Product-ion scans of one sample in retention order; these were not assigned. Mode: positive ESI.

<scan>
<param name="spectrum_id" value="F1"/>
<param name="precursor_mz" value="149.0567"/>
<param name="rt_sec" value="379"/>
<mz>105.0268 107.0801 115.9602 126.9630 149.0558</mz>
<intensity>810 559 782 866 10000</intensity>
</scan>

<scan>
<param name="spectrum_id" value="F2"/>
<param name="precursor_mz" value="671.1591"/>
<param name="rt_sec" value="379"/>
<mz>87.0388 108.0806 117.0897 137.1016 175.1302 186.1241 195.1477 215.1472 215.8171 233.1738 262.1929 505.3373 563.3741 621.4124</mz>
<intensity>2615 10000 2417 3840 4504 2351 4570 5098 2549 4138 2749 2847 4072 3047</intensity>
</scan>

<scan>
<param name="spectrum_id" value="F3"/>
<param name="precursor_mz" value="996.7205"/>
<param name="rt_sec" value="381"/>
<mz>115.0699 117.0862 137.1052 157.1188 159.1339 175.1318 215.1685 233.1706 291.2060 291.7213 320.2349 337.1075 338.1088 685.4379</mz>
<intensity>1975 3071 1505 1693 2319 3103 1285 4546 2101 1223 3447 10000 5269 3918</intensity>
</scan>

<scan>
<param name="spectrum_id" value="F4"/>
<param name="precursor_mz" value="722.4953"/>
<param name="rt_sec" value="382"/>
<mz>108.0828 115.0741 117.0894 166.1257 175.1330 495.2686 551.3318 552.3378 607.3900 608.3951 663.4566 664.4600 665.4648 685.4329</mz>
<intensity>1791 873 1015 1245 2129 2358 3635 1070 4814 3745 10000 6279 1288 3582</intensity>
</scan>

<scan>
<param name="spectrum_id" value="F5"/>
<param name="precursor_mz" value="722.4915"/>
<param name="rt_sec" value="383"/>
<mz>383.1418 439.2040 495.2685 496.2682 551.3287 552.3333 607.3900 608.3987 609.4030 663.4501 664.4582 665.4566 685.4359 686.4351</mz>
<intensity>1086 1462 2035 1372 3979 1868 5938 1414 913 10000 5259 997 3813 1169</intensity>
</scan>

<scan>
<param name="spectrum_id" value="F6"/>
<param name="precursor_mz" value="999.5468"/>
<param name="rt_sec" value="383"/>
<mz>87.0408 99.0773 117.0886 137.1038 175.1300 233.1764 262.1959 291.2166 337.1039 338.1071 339.1084 349.2586 685.4397 686.4374</mz>
<intensity>441 403 581 466 601 1163 927 409 10000 2351 422 345 1074 735</intensity>
</scan>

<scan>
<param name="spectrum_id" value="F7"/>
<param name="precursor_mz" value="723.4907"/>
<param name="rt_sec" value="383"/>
<mz>439.2026 495.2678 496.2695 551.3299 552.3361 553.3303 607.3936 608.3937 609.3975 663.4519 664.4565 665.4611 685.4316 686.4415</mz>
<intensity>1057 2078 858 3076 1315 404 4290 1836 395 10000 4136 1135 4199 1410</intensity>
</scan>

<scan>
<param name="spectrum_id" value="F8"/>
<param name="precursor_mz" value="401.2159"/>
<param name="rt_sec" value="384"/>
<mz>115.9592 163.0746 245.9346 327.9944 352.6795 353.1821 353.6867 354.6655 357.9972 368.0041 368.9961 378.0077 389.7020 399.3063</mz>
<intensity>1562 1459 1042 911 10000 2396 1120 807 2240 2162 1172 2109 1328 5234</intensity>
</scan>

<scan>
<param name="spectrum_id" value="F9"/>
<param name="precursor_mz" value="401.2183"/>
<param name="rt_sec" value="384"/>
<mz>163.0721 299.1575 337.9924 345.1859 352.6795 353.1822 353.6777 354.1836 368.0016 379.0030 389.7093 391.2078 399.2461 399.3076</mz>
<intensity>2380 801 952 801 10000 2338 5562 2208 887 1104 952 736 1407 2402</intensity>
</scan>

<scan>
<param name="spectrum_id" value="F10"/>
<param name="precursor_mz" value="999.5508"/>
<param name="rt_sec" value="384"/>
<mz>117.0874 175.1311 233.1740 262.1960 291.2166 337.1048 338.1076 685.4385 686.4324</mz>
<intensity>578 431 364 319 463 10000 2208 1139 838</intensity>
</scan>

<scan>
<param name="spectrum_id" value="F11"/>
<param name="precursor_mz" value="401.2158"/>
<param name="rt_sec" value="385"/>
<mz>299.1635 334.8291 348.9967 352.6797 353.1806 353.6714 354.1817 358.9998 378.0026 379.0006 389.7065 390.2059 390.7113 399.3106</mz>
<intensity>1227 1273 1180 10000 5415 4075 1204 1250 5093 2130 1829 1898 2407 2986</intensity>
</scan>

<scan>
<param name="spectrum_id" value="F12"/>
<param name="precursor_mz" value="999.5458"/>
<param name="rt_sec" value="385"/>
<mz>166.1263 175.1308 337.1048 338.1082 339.1130 685.4349 686.4390</mz>
<intensity>318 504 10000 1952 474 1537 672</intensity>
</scan>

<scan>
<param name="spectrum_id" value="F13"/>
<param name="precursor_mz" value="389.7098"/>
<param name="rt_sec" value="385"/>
<mz>91.0532 165.9583 173.0939 191.1048 210.0006 296.3275 297.3317 318.8108 328.9832 331.1434 352.6877 368.4294 369.3965 387.0104</mz>
<intensity>1413 905 760 833 833 10000 2065 760 942 1087 760 1268 760 1268</intensity>
</scan>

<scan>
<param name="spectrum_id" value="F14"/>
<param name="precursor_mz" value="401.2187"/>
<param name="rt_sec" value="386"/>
<mz>101.0921 115.9625 250.0517 280.0692 299.1648 326.1483 336.9926 352.6816 353.1819 353.6777 354.1787 378.0035 389.7029 399.3087</mz>
<intensity>1243 2620 1164 1085 1217 1958 1534 10000 1879 3333 2964 2937 1904 4709</intensity>
</scan>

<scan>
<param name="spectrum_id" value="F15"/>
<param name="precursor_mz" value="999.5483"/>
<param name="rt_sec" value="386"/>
<mz>117.0869 175.1315 337.0558 337.1053 338.1084 685.4326 686.4354</mz>
<intensity>463 480 311 10000 2085 1298 726</intensity>
</scan>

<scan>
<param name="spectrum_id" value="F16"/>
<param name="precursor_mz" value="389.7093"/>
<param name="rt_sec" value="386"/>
<mz>133.9702 149.0212 150.0271 151.1447 163.1458 223.0674 278.0786 296.2870 296.3312 298.3421 302.8870 328.1924 342.2050 354.1943</mz>
<intensity>1043 734 966 1082 850 1120 966 850 10000 850 773 1005 889 1120</intensity>
</scan>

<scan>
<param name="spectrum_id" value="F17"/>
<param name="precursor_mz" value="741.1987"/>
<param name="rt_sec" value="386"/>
<mz>149.0399 206.1354 239.0954 285.0101 299.0617 300.0471 355.0728 359.0293 415.0351 429.0877 503.1092 504.1095 505.1107 554.3591</mz>
<intensity>1523 1722 2759 1633 10000 1633 4834 2318 1766 3884 3511 2163 1744 1964</intensity>
</scan>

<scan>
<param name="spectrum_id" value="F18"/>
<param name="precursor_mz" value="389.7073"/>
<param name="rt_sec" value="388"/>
<mz>149.0151 180.9487 199.0264 223.0760 226.0381 296.3319 297.3354 352.6772 353.9519 354.1867 357.0604 385.1739 386.0175 387.2654</mz>
<intensity>967 1160 1111 2415 1401 10000 2319 1498 918 1160 1063 1015 967 967</intensity>
</scan>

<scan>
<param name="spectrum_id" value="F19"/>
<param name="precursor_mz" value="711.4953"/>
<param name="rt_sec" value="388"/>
<mz>155.0970 175.1335 227.2029 255.1002 255.2298 272.1607 357.6553 365.1343 366.1388 426.3523 663.4467 707.7850 709.5074 711.4949</mz>
<intensity>1041 2113 3533 1010 1641 1136 1041 10000 6499 1041 2113 1041 1514 7695</intensity>
</scan>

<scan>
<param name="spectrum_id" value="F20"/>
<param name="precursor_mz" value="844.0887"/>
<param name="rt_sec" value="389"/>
<mz>175.1242 269.2420 290.0745 400.2820 409.2783 525.2556 683.9994 725.7496 833.5065 841.6154 841.8978 842.2565 842.5840 844.0894</mz>
<intensity>1385 1621 1149 1418 1047 1149 1014 1250 1014 1621 2061 3108 2603 10000</intensity>
</scan>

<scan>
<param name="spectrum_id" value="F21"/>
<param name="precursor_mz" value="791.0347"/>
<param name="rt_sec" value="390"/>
<mz>124.0847 125.0630 125.0794 141.1643 175.1250 253.2135 281.2469 317.9092 437.2324 445.2503 663.4506 711.5383 788.5715 791.0452</mz>
<intensity>2569 5691 6942 2292 2361 3471 3471 3124 2639 2639 3054 2431 4305 10000</intensity>
</scan>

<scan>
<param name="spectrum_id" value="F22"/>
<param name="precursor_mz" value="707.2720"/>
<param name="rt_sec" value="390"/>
<mz>337.1016 365.1348 366.1440 367.1440 367.2385</mz>
<intensity>632 10000 2371 500 394</intensity>
</scan>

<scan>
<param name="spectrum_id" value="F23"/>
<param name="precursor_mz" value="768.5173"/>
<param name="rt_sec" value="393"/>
<mz>83.0815 117.0877 175.1280 217.1803 224.1656 253.2146 381.8042 430.2122 559.0552 689.4653 764.8524 765.4847 766.3807 768.5274</mz>
<intensity>1019 1497 1115 1338 1051 1465 955 1051 955 1115 1879 1115 1115 10000</intensity>
</scan>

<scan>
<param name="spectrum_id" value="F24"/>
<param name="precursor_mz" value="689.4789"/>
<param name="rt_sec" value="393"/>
<mz>117.0861 139.0569 204.1477 233.1752 337.1484 339.1112 405.2122 427.7932 686.4398 686.8021 687.1414 687.4706 687.7993 689.4787</mz>
<intensity>1990 887 860 995 1129 887 860 860 3628 8979 10000 5513 2554 4355</intensity>
</scan>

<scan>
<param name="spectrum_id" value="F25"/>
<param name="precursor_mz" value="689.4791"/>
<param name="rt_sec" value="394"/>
<mz>175.1325 221.1370 253.1936 279.1974 297.8461 686.4346 686.4987 686.8004 687.0206 687.1396 687.4722 687.8080 687.8647 689.4824</mz>
<intensity>2024 786 786 1381 786 3833 809 6050 1333 10000 6904 3381 857 3096</intensity>
</scan>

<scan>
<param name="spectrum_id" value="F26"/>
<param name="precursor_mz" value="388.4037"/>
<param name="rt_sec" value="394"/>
<mz>91.0468 117.9590 125.9323 168.0216 235.0987 275.9695 294.2067 296.3299 297.3329 299.0562 302.1475 327.0779 385.9114 386.2928</mz>
<intensity>897 564 718 897 564 487 436 10000 1743 666 513 641 641 538</intensity>
</scan>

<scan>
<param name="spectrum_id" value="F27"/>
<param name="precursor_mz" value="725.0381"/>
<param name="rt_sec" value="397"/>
<mz>137.1036 282.2506 365.1369 439.2041 495.2702 496.2739 551.3275 607.3934 608.4026 663.4586 664.4541 665.4588 685.4282 686.4445</mz>
<intensity>2200 1285 1371 2029 2229 2257 4285 2457 1801 10000 5259 2200 2372 1458</intensity>
</scan>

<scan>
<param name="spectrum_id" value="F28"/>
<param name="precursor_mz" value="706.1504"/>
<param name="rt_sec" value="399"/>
<mz>99.0709 175.1330 215.1460 312.3121 337.0981 365.1350 366.1391 367.1417 640.9323 702.4996 703.0063 704.4987 706.1504</mz>
<intensity>329 315 396 335 389 10000 1831 490 369 322 362 309 1180</intensity>
</scan>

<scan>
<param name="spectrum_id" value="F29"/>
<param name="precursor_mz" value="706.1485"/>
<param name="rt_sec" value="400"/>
<mz>117.0897 159.1490 174.0776 217.0998 255.2415 337.0905 365.1374 366.1413 459.2354 679.4387 703.4865 703.9951 704.4426 706.1536</mz>
<intensity>961 347 356 366 356 376 10000 1020 386 485 535 366 525 2030</intensity>
</scan>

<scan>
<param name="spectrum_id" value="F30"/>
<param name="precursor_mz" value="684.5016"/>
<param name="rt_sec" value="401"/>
<mz>99.0768 108.0814 117.0871 137.1059 166.1244 175.1310 233.1706 291.2132 337.1011 339.1095 365.1313 366.1375 367.1424 483.3799</mz>
<intensity>2861 2449 6665 2035 1711 10000 2979 1681 2595 2537 3540 5132 1622 1475</intensity>
</scan>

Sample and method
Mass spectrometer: maXis
Run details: run type: blank
Study: DrugMetabolism
MassIVE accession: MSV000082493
